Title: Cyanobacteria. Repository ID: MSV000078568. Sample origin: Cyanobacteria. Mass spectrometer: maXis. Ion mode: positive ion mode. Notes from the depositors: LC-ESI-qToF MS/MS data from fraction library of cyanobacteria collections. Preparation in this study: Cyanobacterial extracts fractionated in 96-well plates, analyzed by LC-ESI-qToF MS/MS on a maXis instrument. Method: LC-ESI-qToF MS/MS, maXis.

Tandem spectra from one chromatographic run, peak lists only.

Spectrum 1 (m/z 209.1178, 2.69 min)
MZ = { 125.9911,134.9814,139.9656,139.9892,141.9861,143.9947,147.9648,148.0398,148.0955,151.0754,153.0925,155.1110,160.0451,162.9741,165.0846,168.0325,169.0126,178.0305,178.9505,185.0371,185.0804,190.0960,191.1030,191.9693,193.0822,194.0486,207.0984,209.1145 };
intensity = { 8,8,8,9,8,9,8,8,10,8,8,8,9,10,10,10,7,10,9,8,9,8,20,13,11,9,8,100 };

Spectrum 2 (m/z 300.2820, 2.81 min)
MZ = { 78.8852,89.8763,140.1420,157.9647,160.9958,192.0880,200.0608,207.0974,209.1475,219.0934,220.1017,227.1875,233.0415,240.9863,241.0945,244.2258,252.0919,257.2468,260.1662,263.7285,264.2313,265.0006,266.9741,280.1084,283.1682,284.7495,292.7715,298.3040 };
intensity = { 29,28,72,23,25,23,26,24,100,45,45,23,24,42,22,33,25,55,26,37,58,23,27,34,41,22,24,24 };

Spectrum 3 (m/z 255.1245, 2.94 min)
MZ = { 105.0695,122.1032,132.0379,133.0621,133.0962,144.9852,146.0585,153.0975,157.0331,165.1691,172.0659,175.0899,178.1221,183.0823,183.1146,189.1588,196.9539,198.0308,207.1003,208.0724,213.1104,215.1947,219.9948,229.1357,237.0663,237.1490,240.2640,253.1423 };
intensity = { 53,80,58,53,56,55,65,62,69,57,67,64,60,58,53,66,52,63,57,100,59,70,57,75,62,81,52,84 };

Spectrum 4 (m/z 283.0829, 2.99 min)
MZ = { 94.0752,95.0545,98.0386,117.1360,120.0772,152.0795,153.0530,157.0886,158.0646,162.9689,165.1204,171.0419,181.1028,195.0284,203.0813,205.1299,207.0998,214.9727,235.2188,239.0869,242.0533,248.1180,252.1582,263.1246,264.1328,266.1713,281.1346,281.2739 };
intensity = { 14,19,14,14,17,14,15,27,15,14,14,15,15,15,18,20,20,15,16,100,15,15,16,16,16,21,96,14 };

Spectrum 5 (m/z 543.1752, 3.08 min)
MZ = { 123.0815,132.9082,169.1031,177.0890,193.0794,197.1186,207.1116,221.0882,237.7837,239.0845,247.1299,250.1269,255.1568,269.1017,281.1289,283.0781,284.0831,286.0876,289.1321,307.1268,323.1303,333.0401,347.0889,367.2211,415.1723,454.4641,481.0021,518.1765 };
intensity = { 4,4,4,4,4,4,4,4,4,12,4,4,4,4,6,100,13,4,4,4,4,5,5,4,4,5,4,4 };

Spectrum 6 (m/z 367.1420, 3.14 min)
MZ = { 105.0675,152.1164,165.0551,174.0170,177.0944,193.1210,195.0996,205.0842,209.1094,223.1329,227.0706,231.0769,239.0869,285.1090,291.0883,292.1759,293.1463,319.1508,320.1511,324.1653,325.0797,334.2167,348.1950,351.2172,364.8463,365.1267,365.1917,365.3528 };
intensity = { 13,13,17,13,13,14,20,20,25,14,17,14,13,14,14,15,14,34,17,13,14,14,13,16,27,18,100,26 };

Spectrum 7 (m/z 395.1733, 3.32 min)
MZ = { 105.0676,150.0226,158.9319,167.0683,183.0717,189.0495,193.0803,209.1160,211.1616,237.1676,277.1274,283.0697,289.0717,308.0663,309.0977,310.1237,311.2183,319.1810,321.1519,323.1452,325.1483,352.2851,359.2486,366.2118,381.4650,393.1730,393.2262,395.1683 };
intensity = { 6,6,7,7,7,7,6,5,7,7,8,5,6,6,6,6,7,6,7,6,6,6,7,6,6,6,15,100 };

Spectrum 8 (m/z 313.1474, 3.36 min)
MZ = { 117.0716,125.1015,131.0839,134.9377,135.0765,145.1053,149.0915,161.0980,171.1100,174.0646,181.0577,183.0666,235.1309,237.1270,249.1307,256.1917,277.1801,279.0986,280.1001,293.1808,297.1828,307.7766,310.1205,311.0493,311.1255,311.1614,311.2139,311.2525 };
intensity = { 14,14,13,13,13,18,14,15,15,13,13,15,14,24,16,15,19,100,31,14,37,14,15,13,36,27,14,20 };

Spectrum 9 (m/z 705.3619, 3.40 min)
MZ = { 185.0076,188.8334,197.0882,205.0808,206.0878,207.0690,207.0978,210.1448,211.0604,226.9929,229.0791,247.1310,248.0762,262.1284,291.0479,297.1199,303.2783,319.1489,332.1333,339.1230,364.1884,365.1461,365.1941,366.1880,381.1972,427.1566,499.2394,547.1268 };
intensity = { 8,9,8,11,9,8,46,8,8,8,8,8,8,9,8,8,8,10,8,8,9,9,100,13,10,8,8,8 };

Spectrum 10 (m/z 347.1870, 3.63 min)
MZ = { 108.0568,109.0625,127.0725,151.0066,168.0773,182.1061,187.0723,203.1422,206.0906,207.0962,209.0872,215.0751,215.1110,219.0453,219.1367,237.1185,265.0623,267.1866,271.1632,281.1574,286.9268,297.1846,301.1409,302.1147,302.1530,303.1613,332.1694,345.2041 };
intensity = { 24,22,20,22,24,29,74,20,20,26,20,20,20,21,23,22,20,25,47,21,20,23,100,22,25,23,22,23 };

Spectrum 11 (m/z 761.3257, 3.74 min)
MZ = { 165.0844,217.0259,219.1804,223.0960,235.1311,332.1252,332.1650,333.2033,334.2057,335.2038,337.2452,417.1451,417.1776,425.9059,426.0044,431.9403,435.2806,448.1470,451.0977,452.1052,453.1046,517.0801,520.3393,549.0682,560.1013,572.0292,629.0932,674.6519 };
intensity = { 4,4,4,4,7,3,5,100,20,8,4,4,4,4,4,3,3,4,27,15,4,4,7,4,4,4,4,5 };

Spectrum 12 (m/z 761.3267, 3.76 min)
MZ = { 199.0766,235.1266,236.1304,236.9894,263.1181,283.1328,294.1657,312.1734,329.1723,332.1898,333.2025,334.2063,335.1961,335.2180,336.0944,336.9341,337.1013,339.2490,365.1606,414.1550,437.1842,438.1920,451.0993,452.0989,455.1941,463.2292,488.7591,553.0071 };
intensity = { 6,9,6,6,5,6,7,5,9,10,100,31,5,7,5,6,8,6,5,7,10,6,35,7,5,6,5,5 };

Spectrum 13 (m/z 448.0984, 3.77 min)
MZ = { 91.0555,149.0208,167.9950,177.9720,189.9450,212.0181,237.0722,240.1496,251.0500,287.0747,332.8512,341.0652,342.0656,382.0494,385.0892,386.0984,392.0516,403.1674,405.1248,408.0878,414.2117,426.0785,429.1142,430.1212,436.0745,445.1567,445.2704,448.0938 };
intensity = { 13,25,16,16,14,14,23,12,12,14,14,17,13,13,19,18,13,13,13,13,12,20,100,16,12,18,13,38 };

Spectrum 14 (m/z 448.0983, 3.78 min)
MZ = { 140.0644,149.0256,178.9503,190.0047,194.0492,207.0627,219.0655,228.0580,229.0841,263.0889,281.1602,298.0458,301.0288,308.0445,317.0518,341.0612,359.0704,373.1793,385.0932,386.0943,407.0636,424.0924,426.0661,429.1175,429.9902,430.1191,431.1278,435.0565 };
intensity = { 8,8,10,11,11,10,9,9,9,14,9,10,9,10,11,17,11,11,32,12,16,9,9,100,10,46,10,10 };

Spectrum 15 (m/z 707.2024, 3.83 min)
MZ = { 109.9267,151.1116,182.8480,203.1041,209.0179,231.9217,259.0726,276.9879,277.1701,279.0783,290.2060,293.1789,301.1707,309.2092,333.1565,335.1794,353.0882,404.1553,432.9797,435.2065,437.1916,438.1962,439.1949,443.0640,451.0988,452.1024,541.0629,639.8070 };
intensity = { 5,5,5,5,5,6,5,5,6,5,5,6,9,5,6,5,5,5,5,5,100,35,10,5,40,18,5,5 };

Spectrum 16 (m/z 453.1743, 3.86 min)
MZ = { 209.9888,225.1403,235.1396,239.1054,248.1073,272.8696,280.1004,291.7372,296.1972,299.1916,302.1145,309.1183,327.1031,336.0655,343.8449,347.6901,357.2028,373.1587,375.1355,391.1422,401.0007,404.2035,408.8262,429.2607,445.2495,447.2339,450.9286,451.0966 };
intensity = { 8,8,8,8,9,9,8,11,8,10,9,8,8,9,8,8,8,8,9,8,7,8,8,8,8,8,10,100 };

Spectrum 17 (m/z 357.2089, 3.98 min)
MZ = { 89.0479,105.0735,119.0827,133.1001,142.0667,149.0950,180.9904,186.1325,187.1167,200.1171,220.9314,239.1273,247.1331,259.1302,260.1524,261.0851,261.1365,277.1138,279.0780,281.1693,311.2037,327.1534,337.2381,340.1348,342.2449,355.1859,355.2773,357.2047 };
intensity = { 11,12,20,12,11,12,16,11,11,14,15,11,12,21,10,15,12,11,15,14,11,12,11,12,11,36,11,100 };

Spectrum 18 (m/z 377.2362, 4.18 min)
MZ = { 58.0569,117.0718,117.9994,125.1014,131.0838,149.1366,158.9971,162.1040,162.9692,173.0157,205.1261,241.0762,244.1421,246.1614,263.0766,277.9265,281.1476,284.8741,302.0284,304.2114,311.1761,319.2074,321.1055,340.1720,357.2090,375.1166,375.1726,375.2122 };
intensity = { 29,30,30,38,30,37,28,28,28,39,30,27,28,31,30,45,30,29,29,32,29,31,28,37,28,31,34,100 };

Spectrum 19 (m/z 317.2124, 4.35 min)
MZ = { 101.0010,123.1170,125.0546,137.0566,151.0726,157.1104,158.9669,159.1225,165.0183,185.1293,190.1291,194.1042,199.1162,209.0584,223.0697,225.9953,227.0797,245.2098,250.9558,266.9255,273.1756,277.2143,298.0705,299.1642,301.2035,307.8671,315.1841,315.2279 };
intensity = { 11,11,11,13,13,15,13,13,11,12,12,12,11,11,11,12,12,12,11,12,12,17,12,12,17,11,22,100 };

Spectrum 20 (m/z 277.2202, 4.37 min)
MZ = { 95.0852,105.0675,106.0737,111.0965,119.0851,121.1012,133.1013,135.1142,140.1338,147.1156,149.1309,157.0982,159.1142,170.9746,173.1278,176.9755,183.1133,190.1348,213.1629,219.1605,232.9416,236.1726,241.1937,257.1883,259.2054,261.1177,275.1137,275.1982 };
intensity = { 59,28,26,31,36,29,86,42,27,34,46,26,38,29,79,30,41,27,40,30,28,27,38,51,50,27,38,100 };

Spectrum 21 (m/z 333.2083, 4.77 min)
MZ = { 109.1123,149.1339,165.0859,189.0820,202.9991,204.0752,205.1184,207.1202,216.1064,217.0847,217.1228,227.0974,228.8885,229.2138,234.0877,245.1497,245.8300,246.1581,263.1245,263.1568,273.1226,278.1518,279.1616,293.0961,298.2110,315.1907,331.1517,333.2036 };
intensity = { 7,6,11,7,10,7,14,7,7,9,7,7,8,7,6,15,6,100,7,10,7,13,7,7,6,10,6,23 };

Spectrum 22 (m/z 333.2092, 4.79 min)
MZ = { 57.9645,95.0430,111.0440,118.0750,151.0702,165.0876,166.0939,193.1267,205.1179,206.1208,209.1169,214.9205,221.1142,245.1496,246.1574,247.1610,248.1724,249.1431,254.9156,263.1649,278.1471,279.1476,282.0894,288.1992,293.2079,313.1741,331.1309,331.1895 };
intensity = { 4,4,3,4,3,4,3,3,11,5,5,3,7,4,100,23,4,3,3,4,8,3,3,3,3,3,5,5 };

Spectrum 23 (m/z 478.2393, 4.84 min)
MZ = { 146.1090,166.0887,219.0541,235.1366,236.0719,278.0922,301.1778,322.7122,325.1803,331.1508,332.1050,334.0940,335.0921,345.0011,346.1332,356.1617,361.1180,386.6874,401.2519,406.3471,416.2237,419.6944,431.1060,432.1231,437.8556,445.1824,460.2169,478.2328 };
intensity = { 2,2,2,2,2,2,2,2,2,2,6,4,2,2,2,2,2,2,2,2,2,2,2,3,2,2,2,100 };

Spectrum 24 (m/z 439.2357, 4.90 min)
MZ = { 97.1029,131.0472,158.1273,175.1505,183.0285,195.0286,203.0560,207.1003,208.8684,209.1677,213.0745,221.1535,223.0429,225.0985,283.0762,293.2193,297.1434,307.0504,309.1229,327.1608,349.1664,359.2219,360.2185,361.2467,363.2505,374.0956,437.1904,437.2372 };
intensity = { 41,39,38,38,46,46,54,56,47,55,43,44,40,37,40,56,36,36,38,43,49,40,44,36,47,42,37,100 };

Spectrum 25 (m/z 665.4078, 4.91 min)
MZ = { 104.0154,145.0643,159.0360,172.0535,173.0614,227.0985,229.0762,230.0827,231.1012,257.0649,268.1402,287.0919,291.1310,291.1970,297.1399,300.1288,309.1500,331.1803,334.2110,337.1762,338.1830,343.1737,351.1725,355.1868,356.1863,357.1924,359.2295,551.3195 };
intensity = { 5,5,5,7,7,8,13,6,6,5,8,5,6,6,10,6,5,6,5,20,5,5,6,100,13,8,5,6 };

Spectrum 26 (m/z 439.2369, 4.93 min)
MZ = { 132.9886,137.1007,187.0704,227.0585,229.0679,251.1889,269.1050,269.2062,301.0326,309.2057,331.1488,334.2035,335.2230,346.1219,349.1642,351.2252,352.0753,352.1202,354.2522,355.1806,400.3750,401.3314,437.2224,437.3265 };
intensity = { 67,86,68,68,60,79,88,100,67,67,56,65,67,72,54,88,79,88,74,58,74,65,65,67 };

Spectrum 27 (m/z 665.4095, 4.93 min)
MZ = { 149.8591,187.0702,196.2199,215.0983,217.0811,219.0540,227.0978,229.0773,230.0847,245.0662,257.1093,258.1252,269.1017,269.1407,281.1502,285.1473,295.1737,309.1424,315.2262,325.0796,330.1589,337.1750,354.1266,355.1853,356.1871,357.1927,358.1640,562.2188 };
intensity = { 8,8,8,8,14,9,14,27,14,8,9,8,8,14,8,13,9,11,10,8,8,20,8,100,32,10,8,8 };

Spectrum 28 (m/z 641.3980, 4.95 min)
MZ = { 133.0623,188.0766,196.1060,203.0818,206.1296,207.0988,211.0627,223.0692,223.1271,227.0974,235.1326,242.1127,246.1585,247.1282,287.1590,287.2070,288.1636,313.1747,315.1917,316.1987,331.1570,332.1600,333.2027,334.2081,335.2069,347.1332,349.1658,355.1858 };
intensity = { 4,2,2,2,8,25,4,4,4,3,4,2,8,5,20,2,2,2,11,6,3,4,100,26,2,3,5,10 };

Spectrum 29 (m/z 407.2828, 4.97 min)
MZ = { 135.1181,171.0346,172.0851,174.1329,196.1340,206.1280,207.0988,211.0626,235.1187,247.1347,270.1057,277.0992,291.1233,293.0882,293.2729,297.1061,298.0950,315.1897,326.3016,332.1515,333.2057,340.1870,344.1446,361.1830,369.9082,382.1460,389.9473,405.2596 };
intensity = { 20,20,22,21,20,24,31,21,20,24,21,25,20,21,23,25,19,33,21,21,100,23,22,21,20,19,27,31 };

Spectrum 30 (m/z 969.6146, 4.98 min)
MZ = { 207.0663,211.0611,229.0737,247.1079,251.0939,257.1132,269.1013,279.1271,291.1248,292.1301,295.1197,313.1502,331.1555,332.1585,337.1838,349.1662,350.1703,355.1843,367.1807,533.2667,534.2665,583.3318,623.3590,624.3781,641.3713,659.3878,665.3997,687.3727 };
intensity = { 12,35,14,11,30,12,12,10,43,13,14,11,98,34,11,100,29,18,10,12,11,18,11,12,20,13,15,12 };
